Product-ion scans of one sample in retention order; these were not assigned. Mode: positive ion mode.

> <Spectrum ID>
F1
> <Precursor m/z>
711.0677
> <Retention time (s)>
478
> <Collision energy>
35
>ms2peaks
88.0636 (0.07),
89.0597 (0.04),
177.0440 (0.52),
179.0411 (0.38),
181.0378 (0.05),
230.0471 (0.06),
232.0446 (0.05),
283.0511 (0.68),
285.0481 (1.00),
287.0453 (0.19),
336.0543 (0.15),
338.0516 (0.35),
340.0489 (0.16),
391.0558 (0.05)

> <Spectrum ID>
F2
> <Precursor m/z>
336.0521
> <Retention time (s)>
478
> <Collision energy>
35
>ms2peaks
64.5102 (0.05),
75.8180 (0.06),
83.3734 (0.05),
85.3381 (0.06),
97.6595 (0.06),
105.8254 (0.05),
144.1670 (0.06),
148.3174 (0.05),
173.4597 (1.00),
195.7173 (0.06),
212.4348 (0.06),
212.8090 (0.06),
295.8036 (0.06)

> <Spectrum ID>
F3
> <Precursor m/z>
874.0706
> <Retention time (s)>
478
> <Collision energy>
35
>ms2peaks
138.8669 (0.37),
175.0687 (0.44),
178.9083 (0.42),
179.0400 (0.42),
179.8098 (0.39),
192.9841 (0.43),
222.7872 (0.50),
231.8772 (0.91),
233.8748 (1.00),
249.2986 (0.41),
285.0461 (0.54),
338.0480 (0.53),
629.1737 (0.51),
704.5671 (0.51)

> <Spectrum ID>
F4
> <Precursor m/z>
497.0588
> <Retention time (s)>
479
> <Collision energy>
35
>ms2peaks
84.0423 (0.28),
89.0593 (0.47),
98.0218 (0.36),
108.0147 (0.27),
177.0426 (1.00),
179.0396 (0.75),
227.1037 (0.30)

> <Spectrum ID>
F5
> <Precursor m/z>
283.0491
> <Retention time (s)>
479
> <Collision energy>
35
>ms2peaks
89.0594 (1.00),
96.9455 (0.67),
130.0726 (0.83),
236.2280 (0.72)

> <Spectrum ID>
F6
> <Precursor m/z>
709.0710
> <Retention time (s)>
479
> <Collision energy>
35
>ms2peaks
81.9204 (0.09),
88.0636 (0.08),
102.0078 (0.09),
126.1112 (0.08),
133.0863 (0.13),
177.0440 (0.63),
179.0407 (0.14),
214.1115 (0.08),
246.7604 (0.09),
276.9980 (0.09),
283.0511 (1.00),
285.0481 (0.83),
336.0545 (0.45),
338.0512 (0.25)

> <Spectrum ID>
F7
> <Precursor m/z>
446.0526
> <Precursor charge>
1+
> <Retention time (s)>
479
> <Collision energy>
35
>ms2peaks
82.9252 (0.78),
97.0747 (0.73),
133.0849 (0.75),
177.0434 (1.00),
226.9191 (0.74),
316.0766 (0.76)

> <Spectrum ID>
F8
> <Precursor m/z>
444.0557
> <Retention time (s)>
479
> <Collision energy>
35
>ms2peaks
82.0838 (0.59),
126.1041 (0.78),
127.0907 (0.79),
141.0229 (0.67),
177.0432 (1.00),
177.1807 (0.63),
255.2173 (0.65)

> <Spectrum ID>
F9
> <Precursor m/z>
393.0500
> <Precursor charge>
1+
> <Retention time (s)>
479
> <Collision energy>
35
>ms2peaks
66.9887 (1.00),
118.9176 (0.81),
223.0216 (0.88),
261.0137 (0.80)

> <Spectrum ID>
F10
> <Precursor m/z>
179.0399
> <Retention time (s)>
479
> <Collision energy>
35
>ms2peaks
73.0281 (1.00),
77.1015 (0.48),
121.8385 (0.43),
136.0211 (0.70),
164.0393 (0.53)

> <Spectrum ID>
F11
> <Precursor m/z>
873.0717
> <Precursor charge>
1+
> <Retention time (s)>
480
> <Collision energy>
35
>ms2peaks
94.8927 (0.52),
194.1942 (0.84),
218.2422 (0.98),
365.2071 (0.98),
470.8881 (1.00)

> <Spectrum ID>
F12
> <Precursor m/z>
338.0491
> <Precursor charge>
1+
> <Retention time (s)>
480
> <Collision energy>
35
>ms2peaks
92.8975 (1.00),
130.8411 (0.84),
162.1485 (0.82),
175.0725 (0.92),
251.1694 (0.93),
315.9031 (0.86)

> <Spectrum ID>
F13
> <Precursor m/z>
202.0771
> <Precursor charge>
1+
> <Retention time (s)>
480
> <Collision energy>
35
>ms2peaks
69.2176 (0.03),
72.8728 (0.04),
80.2263 (0.03),
82.2181 (0.03),
83.4005 (0.03),
105.2730 (0.03),
115.0053 (0.03),
115.0184 (0.04),
148.7391 (0.03),
173.4605 (0.23),
177.4741 (0.04),
202.0769 (1.00)

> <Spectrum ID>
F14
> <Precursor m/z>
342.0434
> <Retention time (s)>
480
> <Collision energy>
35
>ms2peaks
65.0780 (0.95),
70.0735 (0.95),
146.8632 (1.00),
218.0519 (0.94),
277.1560 (0.93)

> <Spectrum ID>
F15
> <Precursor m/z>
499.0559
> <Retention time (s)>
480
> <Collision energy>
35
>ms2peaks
71.0364 (0.65),
106.8598 (0.69),
125.0152 (0.56),
145.8865 (0.52),
177.0429 (1.00),
179.0396 (0.88),
253.9590 (0.57),
285.0816 (0.77),
432.7948 (0.69)

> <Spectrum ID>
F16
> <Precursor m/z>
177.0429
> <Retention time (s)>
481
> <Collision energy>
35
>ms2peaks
94.9002 (0.91),
135.9256 (0.71),
153.9359 (1.00),
163.8082 (0.61)

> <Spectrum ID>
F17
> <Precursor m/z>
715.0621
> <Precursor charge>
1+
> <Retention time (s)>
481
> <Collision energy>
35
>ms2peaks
101.0144 (0.67),
148.9440 (0.95),
166.7935 (0.86),
275.9704 (0.76),
287.0439 (1.00),
289.8307 (0.74),
479.0291 (0.80),
567.2579 (0.75)

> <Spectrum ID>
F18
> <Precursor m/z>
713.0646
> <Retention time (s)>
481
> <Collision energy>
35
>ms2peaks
89.0596 (1.00),
193.2010 (0.47),
211.2128 (0.39),
407.4554 (0.48)

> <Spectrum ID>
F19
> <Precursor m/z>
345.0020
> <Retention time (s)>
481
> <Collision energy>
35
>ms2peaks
73.0830 (0.40),
89.0592 (1.00),
90.0627 (0.54),
122.9188 (0.45),
133.0849 (0.53),
250.7487 (0.43),
261.0337 (0.50),
322.8047 (0.48)

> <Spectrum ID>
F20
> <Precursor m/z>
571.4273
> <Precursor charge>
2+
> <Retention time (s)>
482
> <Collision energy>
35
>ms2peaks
131.0569 (0.41),
133.0851 (0.91),
147.3455 (0.51),
147.3554 (0.56),
147.3650 (0.82),
147.3744 (0.64),
173.4606 (1.00),
177.1110 (0.47),
278.5574 (0.41),
331.3975 (0.40),
399.5255 (0.42),
417.8048 (0.43),
430.9017 (0.50),
598.4929 (0.46)

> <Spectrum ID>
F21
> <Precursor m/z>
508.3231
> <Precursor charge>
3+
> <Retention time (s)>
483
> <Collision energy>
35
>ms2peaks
133.0852 (0.76),
173.4639 (1.00),
226.2809 (0.31),
281.7104 (0.34),
334.2955 (0.37),
454.7185 (0.30),
491.4298 (0.62),
572.7951 (0.31),
691.9301 (0.32),
1258.4281 (0.34),
1290.1514 (0.32),
1376.4701 (0.41),
1414.9207 (0.34),
1492.6737 (0.34)

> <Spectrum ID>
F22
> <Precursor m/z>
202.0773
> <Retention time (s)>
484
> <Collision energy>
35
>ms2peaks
64.9407 (0.03),
96.9830 (0.03),
101.8568 (0.03),
179.8256 (0.04),
202.0768 (1.00)

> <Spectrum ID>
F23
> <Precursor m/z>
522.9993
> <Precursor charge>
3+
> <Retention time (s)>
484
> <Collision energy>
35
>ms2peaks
133.0850 (0.22),
173.4531 (0.21),
173.4625 (1.00),
234.7225 (0.13),
290.9248 (0.13),
375.9352 (0.11),
387.2814 (0.13),
425.8311 (0.13),
436.0393 (0.13),
606.2889 (0.13),
716.7742 (0.15),
738.7136 (0.15),
1243.3978 (0.13),
1265.4788 (0.13)

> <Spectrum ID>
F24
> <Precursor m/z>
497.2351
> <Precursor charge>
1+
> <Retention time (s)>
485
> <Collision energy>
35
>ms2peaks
117.1445 (0.03),
121.0367 (0.03),
126.0908 (0.03),
126.1392 (0.03),
129.9363 (0.03),
200.9833 (0.03),
274.9471 (0.04),
275.1456 (0.03),
336.2794 (0.03),
414.8975 (0.03),
437.7883 (0.03),
497.2346 (1.00)

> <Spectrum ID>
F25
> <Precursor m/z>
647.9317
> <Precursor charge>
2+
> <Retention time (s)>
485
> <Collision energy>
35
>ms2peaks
147.2913 (0.41),
147.3426 (0.58),
147.3525 (0.81),
147.3615 (0.93),
147.3702 (0.60),
147.3798 (0.50),
173.4614 (1.00),
199.8136 (0.46),
253.4405 (0.45),
462.3213 (0.70),
571.6219 (0.61),
691.4893 (0.64),
810.9639 (0.57),
849.4375 (0.94)

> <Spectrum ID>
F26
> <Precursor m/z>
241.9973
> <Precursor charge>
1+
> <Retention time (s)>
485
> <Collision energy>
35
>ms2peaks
65.0006 (0.36),
67.0123 (0.44),
75.0102 (0.38),
171.9100 (0.42),
172.2098 (0.44),
241.9974 (1.00)

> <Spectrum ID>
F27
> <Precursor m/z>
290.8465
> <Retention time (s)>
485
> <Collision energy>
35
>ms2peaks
57.0906 (0.01),
79.3659 (0.02),
94.5910 (0.02),
98.6395 (0.02),
122.9239 (1.00),
133.1353 (0.02),
173.4608 (0.10),
177.4731 (0.02),
200.0030 (0.02),
207.6783 (0.02)

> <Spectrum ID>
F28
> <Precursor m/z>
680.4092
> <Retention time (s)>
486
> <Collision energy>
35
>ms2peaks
89.0592 (0.05),
181.8074 (0.06),
241.9968 (0.07),
383.1372 (0.05),
420.8824 (0.05),
439.2028 (0.08),
471.3450 (0.05),
495.2633 (0.10),
551.3264 (0.10),
562.6426 (0.05),
607.3873 (0.10),
661.3925 (0.05),
663.4523 (0.13),
680.4081 (1.00)

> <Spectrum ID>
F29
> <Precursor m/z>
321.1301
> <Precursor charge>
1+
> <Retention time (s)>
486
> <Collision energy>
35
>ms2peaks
60.9562 (0.21),
68.0770 (0.20),
126.8350 (0.20),
137.8405 (0.20),
165.9465 (0.24),
212.8366 (0.22),
321.1295 (1.00)

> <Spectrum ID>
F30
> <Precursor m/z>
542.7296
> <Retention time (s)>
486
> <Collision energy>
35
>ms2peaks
71.9766 (0.03),
122.9239 (1.00),
125.9538 (0.02),
140.0355 (0.03),
181.8281 (0.03),
206.8850 (0.82),
290.8460 (0.39),
302.0810 (0.03),
366.2245 (0.03),
467.7884 (0.03),
539.2743 (0.03)

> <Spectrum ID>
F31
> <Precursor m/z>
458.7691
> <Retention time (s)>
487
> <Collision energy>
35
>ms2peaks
97.9967 (0.03),
122.9238 (1.00),
179.0121 (0.03),
206.8848 (0.45),
250.8253 (0.03),
256.1369 (0.03),
277.0301 (0.03),
290.8464 (0.10),
375.9391 (0.03),
395.1271 (0.03),
403.3748 (0.03)

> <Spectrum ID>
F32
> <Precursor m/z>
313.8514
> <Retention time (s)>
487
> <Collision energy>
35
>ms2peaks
59.6710 (0.27),
70.6504 (0.26),
81.7511 (0.31),
115.7592 (0.33),
122.9238 (0.32),
130.0934 (0.26),
159.3897 (0.28),
173.4571 (1.00),
173.4670 (0.47),
213.9031 (0.38),
250.4249 (0.27)

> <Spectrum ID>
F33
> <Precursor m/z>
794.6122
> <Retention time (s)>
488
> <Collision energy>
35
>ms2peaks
122.9239 (0.56),
132.9133 (0.04),
138.8530 (0.04),
161.8484 (0.05),
181.8663 (0.05),
192.8850 (0.05),
206.8850 (0.68),
290.8463 (1.00),
300.2402 (0.05),
372.1793 (0.06),
374.8075 (0.08),
458.7694 (0.19),
486.8451 (0.05),
606.9863 (0.06)

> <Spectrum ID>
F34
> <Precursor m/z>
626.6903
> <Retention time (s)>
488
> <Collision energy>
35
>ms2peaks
122.9239 (1.00),
133.0854 (0.04),
206.8851 (0.78),
246.7572 (0.04),
290.8460 (0.88),
525.2114 (0.05)

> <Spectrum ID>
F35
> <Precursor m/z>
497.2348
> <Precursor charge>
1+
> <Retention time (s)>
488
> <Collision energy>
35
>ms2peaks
108.1076 (0.04),
115.0439 (0.04),
129.1497 (0.04),
129.8694 (0.05),
131.9750 (0.04),
142.0155 (0.04),
161.0087 (0.04),
350.0848 (0.05),
428.3086 (0.05),
497.2344 (1.00)

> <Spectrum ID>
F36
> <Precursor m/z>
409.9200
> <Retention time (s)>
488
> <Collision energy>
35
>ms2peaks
70.0647 (0.13),
105.8515 (0.06),
121.8834 (0.07),
129.9494 (0.07),
143.1506 (0.08),
205.1175 (0.07),
241.9970 (1.00),
385.2415 (0.07)

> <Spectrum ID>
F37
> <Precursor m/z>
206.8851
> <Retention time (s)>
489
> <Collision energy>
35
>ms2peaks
55.2542 (0.05),
57.3492 (0.05),
62.1075 (0.05),
64.7417 (0.04),
77.4246 (0.04),
94.3854 (0.05),
98.2246 (0.05),
98.8290 (0.04),
102.5859 (0.05),
122.9239 (1.00),
173.4564 (0.11),
173.4651 (0.08),
194.5246 (0.05)

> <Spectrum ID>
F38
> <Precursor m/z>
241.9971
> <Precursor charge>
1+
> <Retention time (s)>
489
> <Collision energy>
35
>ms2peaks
62.9848 (0.29),
69.0184 (0.27),
72.0802 (0.30),
115.9737 (0.27),
144.0271 (0.30),
153.0672 (0.26),
159.1040 (0.27),
174.9082 (0.28),
180.1118 (0.24),
233.9777 (0.27),
241.9968 (1.00)

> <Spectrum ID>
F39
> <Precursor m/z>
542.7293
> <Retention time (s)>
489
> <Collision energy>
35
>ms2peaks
93.9085 (0.02),
121.1024 (0.02),
122.9239 (1.00),
159.1625 (0.02),
206.8851 (0.62),
270.9172 (0.02),
282.0268 (0.03),
290.8461 (0.44),
292.8654 (0.03),
309.9706 (0.02),
519.4807 (0.03)

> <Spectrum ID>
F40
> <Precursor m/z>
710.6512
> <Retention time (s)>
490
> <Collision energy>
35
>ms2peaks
89.0595 (0.12),
112.1098 (0.09),
122.9247 (0.87),
127.8890 (0.09),
206.8866 (0.85),
290.8481 (1.00),
374.0504 (0.09),
376.2131 (0.08),
447.9967 (0.08),
571.7661 (0.07),
611.2233 (0.08)

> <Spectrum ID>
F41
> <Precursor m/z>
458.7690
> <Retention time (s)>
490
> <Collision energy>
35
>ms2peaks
110.9171 (0.06),
121.8659 (0.05),
122.9239 (1.00),
131.9017 (0.05),
206.8850 (0.51),
290.8453 (0.09),
302.9638 (0.05)

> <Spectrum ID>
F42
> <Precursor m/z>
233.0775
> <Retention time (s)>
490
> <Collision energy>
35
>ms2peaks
64.9042 (0.94),
71.9991 (1.00),
139.8846 (0.93),
165.1434 (0.92),
177.1904 (0.98)

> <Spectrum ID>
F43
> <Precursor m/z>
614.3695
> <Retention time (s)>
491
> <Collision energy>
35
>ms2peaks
146.8515 (0.18),
285.7856 (0.21),
298.2380 (0.20),
327.0581 (0.19),
527.3373 (0.21),
550.6813 (0.24),
561.6135 (0.21),
596.0872 (0.24),
614.3679 (1.00)

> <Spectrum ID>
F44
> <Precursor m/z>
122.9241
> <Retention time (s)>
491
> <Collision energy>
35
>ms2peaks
58.0979 (1.00),
62.7472 (0.95),
75.5598 (0.89),
90.5756 (0.98),
93.6681 (0.99),
116.2186 (0.92),
119.4798 (0.96)

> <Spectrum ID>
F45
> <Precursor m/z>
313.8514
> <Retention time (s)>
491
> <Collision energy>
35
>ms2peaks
102.9183 (0.98),
154.1751 (0.98),
204.1795 (0.86),
278.0129 (1.00)

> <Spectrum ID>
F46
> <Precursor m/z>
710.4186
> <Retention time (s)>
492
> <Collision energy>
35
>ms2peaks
89.0598 (0.22),
109.8597 (0.07),
133.0860 (0.19),
170.1137 (0.08),
384.7544 (0.08),
665.4642 (0.09),
710.4235 (1.00)

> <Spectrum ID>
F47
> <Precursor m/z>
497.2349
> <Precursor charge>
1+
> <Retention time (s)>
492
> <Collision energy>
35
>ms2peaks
75.0842 (0.05),
76.9743 (0.04),
77.0766 (0.04),
99.9884 (0.04),
105.0465 (0.04),
158.1818 (0.04),
194.9551 (0.04),
308.1682 (0.05),
437.0956 (0.06),
462.7837 (0.04),
497.2343 (1.00)

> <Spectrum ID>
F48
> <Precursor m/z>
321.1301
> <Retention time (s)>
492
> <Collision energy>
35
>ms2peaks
68.5843 (0.20),
70.5301 (0.20),
82.9270 (0.24),
98.4342 (0.26),
109.2240 (0.22),
122.9235 (0.22),
141.4012 (0.23),
173.4573 (1.00),
185.4829 (0.24),
205.5456 (0.20),
283.6265 (0.27),
321.1300 (0.97)

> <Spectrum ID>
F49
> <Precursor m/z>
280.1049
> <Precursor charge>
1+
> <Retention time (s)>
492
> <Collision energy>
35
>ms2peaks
70.0663 (0.35),
71.9697 (0.38),
219.0555 (0.48),
220.0598 (1.00)

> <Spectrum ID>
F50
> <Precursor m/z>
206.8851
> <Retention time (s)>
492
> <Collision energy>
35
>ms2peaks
55.8916 (0.55),
109.1287 (0.65),
122.9239 (1.00),
204.1530 (0.64)

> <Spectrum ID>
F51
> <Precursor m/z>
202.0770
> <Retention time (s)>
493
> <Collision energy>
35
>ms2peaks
62.0597 (0.03),
63.0840 (0.03),
68.0944 (0.03),
86.0959 (0.04),
99.9885 (0.03),
102.0907 (0.03),
202.0766 (1.00)

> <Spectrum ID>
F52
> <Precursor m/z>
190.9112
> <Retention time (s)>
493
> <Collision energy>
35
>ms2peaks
60.0337 (0.95),
60.9022 (1.00),
74.0883 (0.92),
119.9081 (0.96)

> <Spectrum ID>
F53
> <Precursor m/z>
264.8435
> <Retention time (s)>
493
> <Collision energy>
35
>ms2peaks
90.6401 (0.13),
92.6590 (0.14),
109.5492 (0.17),
112.8951 (1.00),
142.3018 (0.14),
147.3344 (0.19),
147.3451 (0.14),
147.3538 (0.29),
147.3631 (0.28),
147.3730 (0.19),
151.9504 (0.15),
165.1492 (0.15),
173.4639 (0.21),
260.4797 (0.18)

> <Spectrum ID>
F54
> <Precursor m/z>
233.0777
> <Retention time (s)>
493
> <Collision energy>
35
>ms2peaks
57.4249 (0.35),
58.2458 (0.38),
58.9076 (0.39),
68.2883 (0.38),
82.5807 (0.36),
107.0973 (0.34),
112.2970 (0.37),
173.4576 (1.00)

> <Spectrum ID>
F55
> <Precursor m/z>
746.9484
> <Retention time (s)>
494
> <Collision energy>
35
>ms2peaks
89.0591 (0.28),
131.9149 (0.14),
133.0851 (0.29),
177.1110 (0.19),
229.1370 (0.17),
260.0302 (0.18),
459.1270 (0.17),
746.9506 (1.00)

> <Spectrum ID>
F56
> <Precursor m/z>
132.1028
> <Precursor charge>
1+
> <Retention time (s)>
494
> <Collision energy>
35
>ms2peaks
50.0628 (0.01),
69.0694 (0.02),
72.0803 (0.01),
76.9756 (0.01),
86.0959 (1.00),
132.1007 (0.02)

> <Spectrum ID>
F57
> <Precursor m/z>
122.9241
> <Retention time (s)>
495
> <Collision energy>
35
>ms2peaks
56.8543 (0.93),
56.9677 (0.96),
60.8781 (0.90),
62.9540 (1.00)

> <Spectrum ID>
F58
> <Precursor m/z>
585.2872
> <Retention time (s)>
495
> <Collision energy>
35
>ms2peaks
162.9146 (0.14),
260.9961 (0.13),
293.7635 (0.13),
299.9176 (0.14),
348.3495 (0.13),
585.2856 (1.00)

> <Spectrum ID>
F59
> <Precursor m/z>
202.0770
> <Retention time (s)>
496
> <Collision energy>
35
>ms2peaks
62.9359 (0.03),
62.9849 (0.03),
103.9717 (0.03),
105.8878 (0.03),
144.1302 (0.03),
153.9998 (0.03),
177.2237 (0.04),
183.8992 (0.04),
202.0768 (1.00)

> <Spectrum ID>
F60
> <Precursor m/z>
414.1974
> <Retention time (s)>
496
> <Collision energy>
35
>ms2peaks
70.0647 (1.00),
75.9637 (0.26),
109.9512 (0.26),
121.0641 (0.29),
193.8289 (0.28),
271.1537 (0.30),
316.0262 (0.31),
336.8293 (0.30),
403.3451 (0.28)

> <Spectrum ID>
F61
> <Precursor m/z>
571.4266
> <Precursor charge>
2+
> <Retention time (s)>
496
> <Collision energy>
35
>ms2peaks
133.0852 (1.00),
173.4580 (0.93),
173.4656 (0.36),
292.4764 (0.35),
353.3178 (0.45),
354.6071 (0.35),
428.7601 (0.35),
437.8201 (0.34),
448.9725 (0.41),
525.5780 (0.34),
538.9669 (0.37),
558.1039 (0.40),
719.5222 (0.35),
1074.5541 (0.38)

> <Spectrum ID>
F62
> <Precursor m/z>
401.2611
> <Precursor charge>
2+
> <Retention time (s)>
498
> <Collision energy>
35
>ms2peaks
89.0592 (0.56),
147.3368 (0.52),
147.3459 (0.60),
147.3551 (0.89),
147.3650 (0.90),
147.3753 (0.61),
147.4012 (0.49),
173.4626 (1.00),
208.5679 (0.60),
320.2644 (0.72),
335.0407 (0.66),
410.3297 (0.62),
516.9162 (0.66),
757.4388 (0.69)

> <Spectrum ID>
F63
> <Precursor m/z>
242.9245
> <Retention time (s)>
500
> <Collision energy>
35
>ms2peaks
121.8525 (0.92),
150.0714 (0.93),
172.1177 (0.96),
174.8030 (1.00),
240.7661 (0.83)

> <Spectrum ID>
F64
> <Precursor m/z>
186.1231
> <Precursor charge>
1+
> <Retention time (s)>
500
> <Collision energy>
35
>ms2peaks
57.0695 (0.06),
70.0647 (1.00),
79.0992 (0.02),
100.9664 (0.03),
108.9761 (0.03),
141.1015 (0.14),
169.0965 (0.04)

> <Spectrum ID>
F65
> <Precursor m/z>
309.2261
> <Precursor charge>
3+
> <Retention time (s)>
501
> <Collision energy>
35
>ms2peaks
111.4265 (0.37),
113.8402 (0.39),
144.2325 (0.39),
154.1497 (0.40),
154.6822 (0.46),
157.4627 (0.47),
161.2317 (0.51),
162.8211 (0.44),
173.4561 (0.77),
173.4637 (1.00),
205.4400 (0.43),
216.3054 (0.46),
280.8916 (0.69),
428.5883 (0.56)

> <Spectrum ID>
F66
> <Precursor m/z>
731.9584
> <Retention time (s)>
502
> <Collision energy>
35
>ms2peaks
89.0597 (1.00),
95.0387 (0.47),
96.9331 (0.55),
118.9823 (0.46),
133.0859 (0.99),
161.9291 (0.47),
210.9746 (0.58),
454.7866 (0.57),
481.5551 (0.45),
521.5897 (0.54),
536.9695 (0.48),
544.1271 (0.52)

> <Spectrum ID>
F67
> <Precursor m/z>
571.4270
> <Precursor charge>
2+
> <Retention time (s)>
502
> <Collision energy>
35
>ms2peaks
133.0854 (0.75),
147.3453 (0.68),
147.3541 (0.79),
147.3645 (0.78),
147.3737 (0.60),
173.4601 (1.00),
223.0702 (0.47),
264.2059 (0.48),
281.1482 (0.49),
337.9634 (0.49),
426.3492 (0.45),
723.2111 (0.45),
812.8268 (0.51),
1025.0054 (0.52)

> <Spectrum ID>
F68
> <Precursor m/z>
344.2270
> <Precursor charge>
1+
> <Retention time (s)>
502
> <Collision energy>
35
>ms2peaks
66.9243 (0.40),
85.8867 (0.43),
87.0552 (0.38),
129.1017 (1.00),
189.1224 (0.81),
281.9593 (0.51)

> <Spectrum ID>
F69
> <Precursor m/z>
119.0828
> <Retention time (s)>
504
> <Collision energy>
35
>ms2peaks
58.0648 (0.68),
59.0681 (1.00),
59.0726 (0.46),
60.0759 (0.74)

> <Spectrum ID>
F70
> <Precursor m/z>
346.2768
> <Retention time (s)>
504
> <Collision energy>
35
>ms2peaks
77.0944 (0.35),
93.0361 (1.00),
109.0402 (0.28),
117.0723 (0.36),
118.8659 (0.30),
138.8685 (0.34),
304.2286 (0.73)

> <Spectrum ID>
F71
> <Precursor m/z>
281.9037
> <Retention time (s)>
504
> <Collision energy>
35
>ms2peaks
56.9998 (0.82),
77.1110 (0.80),
88.9024 (0.92),
90.9762 (1.00),
105.1211 (0.81),
108.8721 (0.88),
179.0716 (0.92),
205.0257 (0.93),
230.2417 (0.84),
269.9832 (0.86)

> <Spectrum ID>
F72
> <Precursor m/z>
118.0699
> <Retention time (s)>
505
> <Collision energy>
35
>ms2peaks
58.0648 (1.00),
59.0726 (0.57)

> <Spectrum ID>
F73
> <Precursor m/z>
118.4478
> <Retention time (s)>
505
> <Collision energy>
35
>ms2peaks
58.0648 (1.00),
59.0726 (0.47)

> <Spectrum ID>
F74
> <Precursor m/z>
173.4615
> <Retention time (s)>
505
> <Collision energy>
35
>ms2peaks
54.3051 (0.65),
55.2597 (0.63),
60.5968 (0.63),
119.9412 (0.70),
173.4636 (1.00)

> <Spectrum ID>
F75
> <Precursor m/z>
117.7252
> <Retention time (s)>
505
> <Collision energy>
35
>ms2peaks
58.0648 (1.00),
59.0726 (0.50),
72.0803 (0.01)

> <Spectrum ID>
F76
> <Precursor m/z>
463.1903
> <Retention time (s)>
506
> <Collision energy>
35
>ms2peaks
67.0952 (0.05),
87.0028 (0.06),
105.1390 (0.06),
115.1356 (0.06),
130.9882 (0.06),
265.1251 (0.07),
364.9550 (0.06),
388.1898 (0.06),
463.1901 (1.00)

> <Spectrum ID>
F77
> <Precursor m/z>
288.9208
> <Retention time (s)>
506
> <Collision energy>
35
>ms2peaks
57.0695 (0.72),
90.9761 (0.63),
91.8032 (0.30),
108.2210 (0.24),
117.7160 (0.24),
128.7914 (0.35),
130.5126 (0.31),
133.2803 (0.25),
135.7840 (0.28),
171.1374 (0.84),
173.4636 (1.00),
216.7008 (0.27)

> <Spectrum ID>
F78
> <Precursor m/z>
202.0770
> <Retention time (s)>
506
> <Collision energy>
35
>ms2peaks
56.9668 (0.03),
128.9710 (0.03),
138.9795 (0.03),
141.0168 (0.03),
152.9204 (0.03),
163.8600 (0.03),
182.2351 (0.03),
183.9094 (0.03),
202.0768 (1.00)

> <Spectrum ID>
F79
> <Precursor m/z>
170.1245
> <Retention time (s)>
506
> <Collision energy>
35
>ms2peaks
58.0648 (0.97),
79.0426 (0.34),
90.0458 (0.36),
94.0443 (0.35),
95.0337 (0.40),
110.0708 (0.46),
118.0408 (1.00)

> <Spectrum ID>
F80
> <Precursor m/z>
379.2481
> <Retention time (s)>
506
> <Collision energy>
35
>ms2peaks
107.9314 (0.83),
184.8882 (0.70),
229.8023 (0.76),
257.7384 (0.74),
299.2086 (1.00),
323.3683 (0.69)

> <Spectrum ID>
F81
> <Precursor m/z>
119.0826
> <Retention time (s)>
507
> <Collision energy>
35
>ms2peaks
50.9134 (0.02),
58.0648 (0.76),
59.0681 (1.00),
59.0726 (0.54),
60.0759 (0.76),
93.9560 (0.02)

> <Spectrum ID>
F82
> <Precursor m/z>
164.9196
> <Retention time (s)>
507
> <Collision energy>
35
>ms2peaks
53.8493 (0.79),
55.2564 (0.87),
56.4631 (0.83),
65.3639 (0.88),
74.8575 (0.78),
80.9140 (1.00),
84.7707 (0.83),
84.7742 (1.00),
86.9321 (0.86),
139.2815 (0.93),
162.8219 (0.90)

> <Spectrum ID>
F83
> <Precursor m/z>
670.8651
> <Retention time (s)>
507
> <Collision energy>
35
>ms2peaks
89.0593 (1.00),
122.9167 (0.56),
204.0884 (0.52),
248.1614 (0.64),
256.9684 (0.51),
294.2505 (0.52),
307.0222 (0.68),
340.0148 (0.62),
377.2882 (0.60),
400.8474 (0.56),
406.4078 (0.56),
451.8228 (0.56),
570.1703 (0.62),
630.3846 (0.58)

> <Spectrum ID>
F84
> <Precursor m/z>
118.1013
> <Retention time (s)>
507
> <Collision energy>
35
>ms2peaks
58.0648 (1.00),
59.0726 (0.48)

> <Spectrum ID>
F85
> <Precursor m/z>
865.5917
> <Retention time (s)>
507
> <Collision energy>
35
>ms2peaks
95.0451 (0.41),
120.9429 (0.53),
145.0325 (0.59),
146.1252 (0.80),
172.1934 (0.71),
174.9012 (0.70),
478.4491 (0.91),
540.3528 (0.78),
647.8364 (0.95),
778.5558 (1.00),
840.6022 (0.85)

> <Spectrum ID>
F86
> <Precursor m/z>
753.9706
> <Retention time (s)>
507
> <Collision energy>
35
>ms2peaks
89.0592 (0.98),
97.9581 (0.34),
133.0852 (1.00),
144.9735 (0.40),
205.2120 (0.44),
249.9213 (0.46),
322.8484 (0.54),
327.1076 (0.58)

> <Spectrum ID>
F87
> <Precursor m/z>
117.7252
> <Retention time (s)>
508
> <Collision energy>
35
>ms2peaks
58.0648 (1.00),
59.0726 (0.73),
72.0803 (0.07)

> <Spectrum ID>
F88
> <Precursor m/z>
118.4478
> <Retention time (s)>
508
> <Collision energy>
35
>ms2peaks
58.0648 (1.00),
59.0726 (0.61)

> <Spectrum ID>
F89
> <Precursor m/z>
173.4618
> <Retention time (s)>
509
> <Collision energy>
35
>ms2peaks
54.3873 (0.39),
58.1366 (0.41),
59.7876 (0.33),
60.8969 (0.33),
64.1160 (0.33),
73.1982 (0.30),
78.3910 (0.35),
81.7847 (0.34),
85.3317 (0.35),
95.8554 (0.33),
107.5779 (0.34),
121.2188 (0.37),
139.8933 (0.34),
173.4582 (1.00)

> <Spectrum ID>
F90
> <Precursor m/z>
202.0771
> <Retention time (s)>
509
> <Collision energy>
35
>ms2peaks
61.9871 (0.03),
66.0232 (0.03),
86.0956 (0.03),
157.1658 (0.03),
202.0768 (1.00)

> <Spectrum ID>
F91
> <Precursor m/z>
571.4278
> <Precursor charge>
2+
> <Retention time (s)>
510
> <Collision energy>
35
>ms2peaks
115.2143 (0.13),
121.1667 (0.14),
123.6326 (0.15),
133.0852 (0.43),
165.5634 (0.17),
168.9281 (0.16),
170.0655 (0.19),
173.4596 (1.00),
210.5750 (0.17),
466.4211 (0.19),
470.3779 (0.20),
615.4865 (0.23),
951.9390 (0.21)

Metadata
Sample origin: Homo sapiens
Instrument: Obitrap ID-X Tribrid
Run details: clinical group: deceased body donor; method: HILIC, positive ESI, metabolomics; material: tibial bone; decomposition stage: Fresh; time: 2-10 days (fresh, pre-placement)
Data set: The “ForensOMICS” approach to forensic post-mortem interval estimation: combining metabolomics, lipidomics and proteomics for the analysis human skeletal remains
